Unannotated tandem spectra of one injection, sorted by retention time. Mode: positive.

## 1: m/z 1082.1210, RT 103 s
144.0815: 381
145.0831: 194
161.1043: 1000
162.1149: 293
381.3113: 94
434.2921: 148
771.6844: 142
909.5467: 74

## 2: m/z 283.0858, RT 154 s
103.0881: 89
112.9920: 95
119.0385: 58
136.0612: 1000
136.8588: 63
137.0475: 85
137.0656: 107
142.9733: 107
152.1059: 70
167.0008: 72
170.9540: 95
172.9164: 85
181.1643: 100
192.9596: 70
200.8567: 85
200.9385: 115
203.9343: 43
215.0636: 60
216.1419: 99
220.9136: 109
222.8821: 55
224.9130: 90
237.9083: 83
254.9795: 67
259.9001: 55
263.9001: 75
269.9149: 95
279.9060: 68
280.9358: 82

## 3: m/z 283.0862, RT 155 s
97.0996: 41
119.0389: 115
122.1043: 107
123.9298: 55
135.1136: 91
136.0619: 1000
137.0653: 62
151.0057: 76
159.0885: 65
161.9199: 70
163.1453: 107
167.0114: 60
181.1080: 89
184.9392: 55
192.9388: 107
204.1246: 98
206.0827: 100
209.0790: 94
254.1507: 98
260.9659: 94
262.9245: 103

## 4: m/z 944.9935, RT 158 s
107.9677: 112
205.9397: 85
470.8857: 186
697.9142: 292
782.2350: 234
787.7719: 154
921.9689: 96
927.0535: 133
928.8176: 85
929.0360: 181
942.2090: 112
945.0023: 1000

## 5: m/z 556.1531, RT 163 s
115.0874: 88
136.0609: 1000
137.0694: 103
161.0978: 73
173.0785: 98
175.2163: 62
186.0829: 51
197.9731: 59
205.9854: 62
207.0767: 78
225.0848: 78
233.1193: 54
239.1714: 51
246.1465: 76
255.0619: 66
282.9070: 61
283.0309: 59
302.2151: 72
304.1175: 81
315.1516: 145
393.7852: 70
397.8673: 47
399.1863: 76
417.1170: 52
422.8483: 59
424.9163: 77
425.0722: 99
426.9206: 70
427.2414: 87
432.7879: 69
462.9004: 48
496.9227: 61
514.7902: 50
515.3864: 47
524.3071: 61
533.7685: 65

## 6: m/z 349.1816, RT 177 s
112.0947: 101
127.0868: 59
136.0777: 78
149.9268: 92
154.0362: 76
162.9218: 82
163.0310: 99
164.9424: 75
167.0578: 108
192.9153: 108
198.0909: 92
209.0992: 96
213.1242: 60
218.8891: 76
219.0540: 119
220.9402: 108
250.0461: 101
250.9470: 91
256.1089: 57
258.0009: 69
276.9274: 110
277.1393: 48
279.9127: 39
286.8574: 53
301.0334: 64
303.1502: 71
311.1161: 36
311.2003: 123
341.2568: 50
344.2928: 41
349.1843: 1000

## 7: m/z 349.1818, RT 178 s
112.0882: 122
119.0318: 90
126.0925: 100
127.0844: 88
133.9754: 68
136.0775: 96
144.9201: 39
154.9736: 68
175.0134: 54
188.1081: 98
188.9333: 78
188.9853: 91
206.0368: 81
214.9203: 102
214.9758: 52
221.0612: 56
221.1145: 78
243.8755: 63
246.2900: 36
261.0978: 32
262.1311: 80
268.1323: 49
268.9150: 86
270.0814: 56
270.8407: 96
295.1301: 108
314.9324: 81
316.6937: 96
347.3901: 61
349.1828: 1000

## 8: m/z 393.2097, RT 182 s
100.0396: 101
120.0819: 173
128.0668: 98
143.0861: 94
152.1549: 110
158.0585: 91
159.0910: 86
164.0719: 77
179.0489: 89
180.9312: 84
184.1389: 75
199.1819: 75
205.1185: 75
213.0893: 96
219.0598: 79
220.1185: 81
221.9026: 72
222.8938: 108
225.1141: 91
230.0364: 74
233.1133: 91
236.9269: 79
238.1538: 118
245.1048: 87
248.2617: 75
271.9129: 87
274.0370: 115
285.8268: 79
297.1235: 89
318.8971: 92
339.8610: 108
357.1503: 77
358.7844: 74
379.0686: 96
387.1822: 103
393.2082: 1000

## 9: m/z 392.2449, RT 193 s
101.0721: 103
130.1017: 80
142.0690: 88
144.0996: 97
158.0985: 86
173.0995: 81
175.1177: 83
185.1286: 81
214.1538: 88
238.8993: 83
239.0422: 109
241.1530: 111
248.1269: 81
249.1405: 112
250.1687: 94
253.1680: 91
256.1469: 84
263.1666: 84
272.1679: 133
281.0490: 89
288.8663: 86
290.9876: 128
298.1847: 102
308.9328: 95
314.1949: 144
327.6879: 92
329.6876: 111
334.7126: 88
335.2184: 122
341.1978: 117
341.2419: 186
343.7118: 316
345.2262: 89
362.7231: 205
363.2122: 92
392.2452: 1000

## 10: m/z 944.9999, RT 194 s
194.1113: 397
236.0854: 219
260.0508: 411
295.0997: 240
321.1721: 233
385.7664: 137
385.8211: 151
386.3607: 110
408.0745: 349
661.2186: 116
819.2719: 363
841.0897: 212
860.7051: 308
933.1053: 206
936.8721: 226
939.0176: 130
942.7535: 123
944.9980: 1000

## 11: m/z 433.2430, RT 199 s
112.0377: 109
120.0784: 701
121.0831: 192
127.0351: 109
128.0600: 103
129.0971: 152
131.0477: 154
132.0818: 103
144.0658: 248
146.0666: 121
169.1334: 1000
169.1606: 109
170.1329: 218
171.1360: 121
187.0479: 113
187.1036: 103
189.1225: 295
197.1271: 267
198.1292: 158
205.0582: 135
217.1318: 535
218.1401: 117
223.1463: 149
226.1201: 129
237.1321: 107
245.1254: 436
247.0792: 103
265.1039: 129
266.0898: 107
281.1424: 111
286.1761: 418
287.1757: 172
326.1938: 131
377.2069: 113
391.8484: 103
405.2088: 117

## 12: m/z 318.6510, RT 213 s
94.0703: 52
103.0527: 51
110.0707: 91
114.0714: 61
120.0802: 1000
121.0823: 96
124.0828: 75
130.0673: 66
131.0502: 53
139.0725: 62
142.0668: 48
156.0760: 428
157.0847: 62
159.0610: 66
159.0934: 137
169.0754: 50
175.0916: 124
176.0843: 60
181.0894: 55
187.0902: 58
191.9299: 51
195.0969: 65
196.0766: 118
199.0950: 55
209.0475: 53
211.0810: 52
215.0812: 53
237.0803: 54
238.1571: 60
239.9387: 55
240.9972: 71
247.0656: 50
249.0999: 53
276.8911: 49
289.1271: 55
296.0544: 60

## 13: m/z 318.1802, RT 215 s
98.0649: 119
110.0728: 119
113.0597: 148
120.0795: 374
122.0780: 155
127.0863: 150
134.9426: 136
144.1236: 145
146.0605: 124
147.0918: 117
154.9986: 145
156.0764: 367
157.0785: 164
159.0899: 117
160.0749: 221
170.0602: 109
182.9474: 114
186.0262: 138
186.9203: 109
187.0863: 124
190.0788: 131
202.0862: 1000
202.1280: 162
203.0917: 126
219.1100: 329
220.1110: 150
234.0290: 136
235.0836: 117
254.9129: 133
258.1577: 155
267.9927: 155
276.0374: 157
278.1078: 171
297.1100: 136
298.8621: 112
301.1509: 131

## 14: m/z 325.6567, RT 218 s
101.0573: 128
109.0997: 154
110.0712: 290
120.0803: 1000
121.0838: 219
122.0888: 111
123.0384: 121
129.0686: 156
157.0567: 121
159.0909: 227
159.9883: 113
160.0965: 128
163.0766: 181
170.0573: 181
170.0952: 602
171.0961: 136
182.0143: 164
186.0965: 113
189.1304: 121
198.9123: 118
203.1929: 191
205.1266: 171
207.0837: 136
209.0846: 128
211.0836: 126
224.1165: 149
233.0950: 126
241.0957: 136
243.9377: 151
244.9147: 171
262.9276: 121
264.9775: 131
267.1036: 144
270.0127: 156
285.2886: 149
324.1389: 134

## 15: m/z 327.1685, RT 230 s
95.0844: 173
96.9918: 139
103.0517: 281
120.0796: 1000
121.0850: 94
121.1014: 165
121.8428: 113
121.9615: 42
123.9697: 144
132.0499: 147
154.1178: 115
157.0269: 71
162.0922: 160
167.0526: 176
181.1054: 163
193.0011: 155
197.9145: 121
200.9639: 121
203.9428: 129
204.1190: 129
205.9399: 186
213.1446: 105
222.8821: 102
224.9279: 150
224.9786: 126
226.8961: 123
226.9171: 181
231.9057: 102
234.9310: 123
237.8746: 160
244.9180: 92
260.9149: 152
263.9098: 181
264.9098: 105
309.2094: 121

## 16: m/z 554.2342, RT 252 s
121.1036: 112
123.0827: 120
133.1039: 120
137.0595: 337
138.0613: 102
147.0820: 114
163.1125: 130
167.1092: 132
180.1211: 120
189.1223: 229
203.1818: 104
204.1815: 244
205.1952: 106
221.1947: 124
231.1675: 116
250.1957: 156
277.1802: 1000
278.1782: 331
279.1739: 114
295.1864: 182
300.9194: 114
331.9572: 126
341.1575: 114
342.8983: 116
345.1130: 106
351.2127: 511
362.9128: 110
364.2085: 144
369.2286: 206
380.1660: 116
383.2025: 108
464.9410: 106
466.2164: 112
471.4131: 124
471.8150: 112
485.8195: 112

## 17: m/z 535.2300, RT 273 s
121.1080: 87
123.0792: 91
147.0796: 73
171.0919: 81
202.0628: 74
211.0924: 81
214.0637: 89
217.1055: 74
251.0731: 89
262.9246: 86
291.1201: 83
295.1099: 119
303.1809: 76
303.2078: 198
309.0764: 84
312.9621: 97
319.1136: 73
340.1143: 74
346.4231: 94
352.9842: 92
366.1996: 73
369.1876: 83
375.8672: 79
380.3018: 102
385.2193: 91
388.1662: 91
399.1349: 97
399.1786: 79
409.3298: 76
442.1327: 91
444.1779: 168
460.2114: 78
476.3171: 101
518.2373: 73
533.2587: 73
535.2317: 1000

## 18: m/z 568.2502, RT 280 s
135.0766: 53
135.1182: 59
137.0581: 204
139.1358: 47
147.1166: 42
149.1359: 42
152.9415: 54
161.1019: 53
164.1127: 45
173.0237: 63
177.1346: 45
207.1411: 63
231.1705: 42
232.1360: 43
232.1737: 53
241.1573: 47
249.1847: 187
255.1193: 53
259.1690: 48
277.1795: 1000
278.1791: 223
279.1839: 47
295.1906: 129
307.1481: 45
315.2013: 46
334.9409: 54
351.2169: 526
352.2167: 104
364.2152: 125
378.3406: 47
383.2415: 209
385.2428: 43
416.4185: 47
431.1833: 54
473.2730: 49
539.8137: 43

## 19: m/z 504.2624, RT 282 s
108.0878: 48
116.0117: 54
129.0688: 74
144.0601: 59
149.0607: 66
162.0209: 68
166.1588: 54
187.0618: 59
211.0984: 51
231.0580: 56
245.0802: 54
251.0922: 52
256.1727: 59
275.1553: 58
301.0923: 48
307.1309: 50
309.1501: 48
318.1729: 48
323.0762: 58
330.0639: 61
342.1612: 60
348.8538: 59
351.0951: 62
360.1617: 51
390.9002: 60
405.2255: 54
422.1565: 51
440.2812: 53
451.2350: 51
462.2206: 48
469.2462: 49
486.2192: 59
487.2456: 52
488.2795: 58
488.3147: 49
504.2650: 1000

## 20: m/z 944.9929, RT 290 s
120.0765: 182
168.0650: 384
345.1834: 273
349.2068: 434
409.2091: 222
457.2321: 515
468.1178: 222
530.8763: 313
556.7804: 434
601.1429: 414
668.9327: 434
703.8422: 242
709.3015: 424
713.0962: 263
726.0954: 667
726.7498: 434
765.7205: 444
767.7374: 434
795.6514: 485
811.0050: 354
825.6644: 434
843.7701: 252
848.3663: 444
878.7290: 313
885.3665: 293
944.9999: 1000

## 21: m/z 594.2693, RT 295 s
104.1073: 90
137.0565: 156
137.0987: 127
159.1186: 87
161.0901: 90
161.1282: 76
173.0262: 97
173.1323: 92
175.1505: 78
180.0516: 93
185.0864: 107
186.0776: 81
189.0840: 80
190.0951: 100
197.1396: 105
201.1218: 81
205.1210: 95
208.1390: 122
230.1662: 115
257.2023: 90
267.1688: 87
303.1951: 1000
309.3562: 92
328.1428: 102
333.2093: 100
377.2326: 314
378.2420: 156
379.2429: 85
386.2863: 109
403.0446: 85
409.2597: 290
410.2595: 112
423.2484: 92
446.4532: 88
455.1490: 87
537.1212: 80

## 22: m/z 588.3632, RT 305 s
122.0318: 119
140.1447: 174
143.0837: 98
184.0745: 1000
185.0733: 92
197.0866: 94
207.0237: 119
220.0979: 87
226.1143: 130
234.1842: 101
245.1454: 89
312.1489: 94
321.0259: 125
338.1207: 94
339.0765: 119
341.2163: 89
346.1638: 96
347.1569: 121
348.8684: 121
353.0029: 114
364.1536: 89
381.2067: 128
384.9772: 121
398.9799: 148
400.7069: 150
403.2767: 105
405.3034: 98
418.6795: 105
431.2164: 134
449.9124: 132
450.0137: 98
457.1852: 166
483.5500: 143
517.0870: 89
529.2313: 114
544.3128: 89

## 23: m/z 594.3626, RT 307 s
104.1049: 230
106.0470: 146
127.0778: 128
132.1043: 488
137.0577: 162
137.0964: 290
146.9903: 133
155.0010: 125
158.9931: 115
185.1341: 177
196.0347: 112
201.1275: 165
203.1761: 115
207.0266: 167
259.2202: 209
263.1408: 120
273.9250: 115
305.2113: 1000
306.2175: 159
308.1534: 115
374.9996: 120
379.2462: 470
380.2410: 183
381.2144: 115
383.9782: 162
396.2218: 128
399.3376: 201
411.2665: 151
442.9365: 149
456.8745: 162
456.9426: 133
475.8524: 175
497.9438: 162
537.3335: 120
558.1616: 115
594.3566: 360

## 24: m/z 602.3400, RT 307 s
104.1042: 355
107.9657: 140
124.9965: 114
157.1042: 106
158.1136: 101
184.0724: 1000
185.0745: 101
191.1228: 114
213.0719: 153
248.0486: 109
251.1803: 119
265.1008: 137
281.1793: 111
300.9159: 86
326.9975: 140
329.2397: 111
333.1294: 124
364.9591: 111
391.2147: 132
409.2211: 140
412.1895: 137
416.8978: 127
417.2717: 86
422.8679: 114
424.1989: 153
438.3454: 83
441.3338: 124
465.0440: 122
467.8033: 93
523.2507: 127
542.0307: 88
545.3114: 93
581.1836: 140
583.3878: 91
584.3448: 153
595.7922: 104

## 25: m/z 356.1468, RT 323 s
105.0718: 207
107.0857: 191
131.0023: 288
147.0332: 354
155.0656: 204
156.0368: 762
166.0742: 194
170.1018: 188
175.0455: 257
177.0338: 201
177.0841: 194
179.0253: 194
191.0147: 182
194.0942: 464
197.7776: 198
199.0812: 194
201.0137: 207
203.0302: 188
207.0211: 182
219.0210: 204
219.0484: 188
221.0618: 219
228.0585: 561
231.0674: 201
233.0357: 257
237.0632: 342
242.0954: 210
261.0341: 207
275.1207: 567
278.1478: 229
288.0725: 226
293.0548: 1000
297.0897: 235
311.0619: 241
313.1465: 373
356.1487: 921

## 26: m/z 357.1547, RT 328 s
91.0529: 176
97.0292: 173
112.9900: 183
121.0994: 178
133.0973: 226
137.1036: 205
146.0222: 340
147.0300: 502
149.0122: 285
156.0380: 830
158.9951: 548
182.0317: 375
183.0849: 316
185.1155: 183
191.0175: 183
191.0399: 282
200.0417: 194
203.0239: 410
208.0619: 192
219.0505: 274
221.0826: 178
228.0522: 1000
237.0585: 481
261.0266: 301
268.1266: 207
275.0433: 335
275.1273: 269
276.1297: 500
280.0375: 274
293.0526: 367
294.0515: 181
311.0719: 364
315.1640: 327
347.1574: 183
348.1534: 338
357.1566: 447

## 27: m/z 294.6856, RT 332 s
104.1030: 150
105.0717: 105
107.0866: 134
117.9618: 322
120.0874: 153
123.0806: 138
124.9995: 360
126.0033: 112
129.9022: 115
134.9402: 107
135.0813: 227
135.1137: 138
147.1183: 122
149.1000: 148
163.0489: 146
164.1154: 129
165.0191: 107
166.1382: 150
168.9305: 138
172.1192: 155
176.1477: 153
179.1410: 358
184.0736: 1000
185.0690: 136
195.1053: 160
195.1748: 172
201.1530: 122
213.9444: 146
220.1512: 143
230.9128: 146
230.9672: 172
247.2126: 115
261.1304: 179
261.2145: 124
275.2014: 126
293.1394: 141

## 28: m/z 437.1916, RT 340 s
139.1102: 62
159.9232: 61
179.0652: 62
182.9502: 46
187.0211: 47
189.9994: 67
205.9173: 48
218.9217: 40
222.1846: 56
238.1481: 45
245.8941: 37
256.0582: 44
259.0877: 47
267.0944: 42
271.0870: 66
286.9319: 40
289.1577: 54
289.8959: 73
292.8650: 53
296.1505: 42
297.2337: 58
301.1753: 40
303.1238: 130
317.1904: 55
334.9012: 65
341.1763: 39
342.8398: 55
361.2659: 47
377.2386: 61
387.9980: 54
389.1161: 39
393.1346: 43
417.2641: 40
435.0605: 49
435.2764: 38
437.1948: 1000

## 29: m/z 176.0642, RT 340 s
101.9537: 84
107.0828: 126
116.9310: 241
121.0280: 1000
121.0884: 160
149.0607: 113
150.0171: 136
151.0060: 99
152.9491: 152
156.9597: 92
169.0108: 134
170.9620: 99

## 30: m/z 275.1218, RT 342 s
97.0275: 199
98.9739: 189
105.0700: 176
107.0489: 101
109.0232: 100
110.0116: 127
110.0331: 98
118.0324: 99
119.0147: 140
119.0844: 119
120.0242: 100
120.0875: 213
124.9889: 101
131.0012: 1000
132.0043: 116
132.9961: 130
136.0731: 96
140.9888: 147
141.9245: 100
147.0295: 226
147.1160: 101
149.0107: 355
156.0374: 767
158.9973: 334
167.0230: 140
171.0296: 95
173.0081: 110
184.0689: 99
191.0206: 278
203.0213: 169
205.0441: 131
209.0371: 135
217.0357: 158
227.0202: 158
232.9222: 122
233.0316: 117

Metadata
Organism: Acropora yongei
MS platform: maXis
Material: coral tissue extract
Method: C18 UPLC, positive ESI, maXis Q-TOF
Extract: 70% methanol
Study: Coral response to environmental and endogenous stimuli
